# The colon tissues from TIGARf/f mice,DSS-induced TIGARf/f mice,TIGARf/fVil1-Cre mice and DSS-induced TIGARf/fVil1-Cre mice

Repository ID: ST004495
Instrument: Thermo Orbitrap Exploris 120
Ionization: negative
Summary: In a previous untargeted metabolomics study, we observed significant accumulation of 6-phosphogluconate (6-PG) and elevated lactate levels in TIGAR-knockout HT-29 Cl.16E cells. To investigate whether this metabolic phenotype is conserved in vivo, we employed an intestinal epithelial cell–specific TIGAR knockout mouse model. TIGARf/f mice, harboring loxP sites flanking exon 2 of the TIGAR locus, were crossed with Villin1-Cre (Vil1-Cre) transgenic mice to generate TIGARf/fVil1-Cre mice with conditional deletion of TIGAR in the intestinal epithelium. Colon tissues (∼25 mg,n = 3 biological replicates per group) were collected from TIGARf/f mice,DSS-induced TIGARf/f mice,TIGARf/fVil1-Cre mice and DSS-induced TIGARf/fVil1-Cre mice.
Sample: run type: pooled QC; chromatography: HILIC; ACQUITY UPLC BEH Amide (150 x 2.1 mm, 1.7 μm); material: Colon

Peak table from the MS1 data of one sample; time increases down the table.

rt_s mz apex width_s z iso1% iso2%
347 90.0097 6.7e4 8 - - -
347 113.0357 5.0e4 3 - - -
347 93.9731 4.9e4 4 - - -
347 80.9568 4.8e4 3 - - -
347 128.0024 4.2e4 4 - - -
347 115.0037 4.2e4 10 - - -
347 81.9616 3.9e4 3 - - -
347 84.9907 2.5e5 4 - - -
347 74.0248 2.2e5 2 - - -
347 121.0156 1.9e5 4 - - -
347 94.9807 1.7e5 6 - - -
347 112.0153 1.6e5 4 - - -
347 109.0156 1.6e5 6 - - -
347 105.0194 9.2e4 5 - - -
347 104.0355 9.0e4 2 - - -
347 123.0186 8.6e4 5 - - -
347 135.9712 7.9e4 5 - - -
347 153.9817 6.7e4 2 - - -
347 145.0394 6.6e4 6 - - -
347 107.0236 6.4e4 5 - - -
347 119.0361 4.8e4 3 - - -
347 122.0235 4.6e4 5 - - -
347 157.0394 4.2e4 7 - - -
347 145.1234 4.0e4 5 - - -
347 152.0021 3.6e4 3 - - -
348 117.0208 2.1e5 7 - - -
348 146.0346 2.1e5 6 - - -
348 136.0266 1.6e5 6 - - -
348 145.0268 1.6e5 8 - - -
348 118.0161 1.6e5 5 - - -
348 104.0128 1.3e5 5 - - -
348 92.0254 1.1e5 4 - - -
348 119.0235 1.1e5 7 - - -
348 79.0176 1.1e5 4 - - -
348 82.0285 7.9e4 7 - - -
348 92.0129 7.6e4 6 - - -
348 147.0185 7.2e4 7 - - -
348 126.0310 5.8e4 24 - - -
348 122.0349 5.6e4 5 - - -
348 84.0455 5.1e4 3 - - -
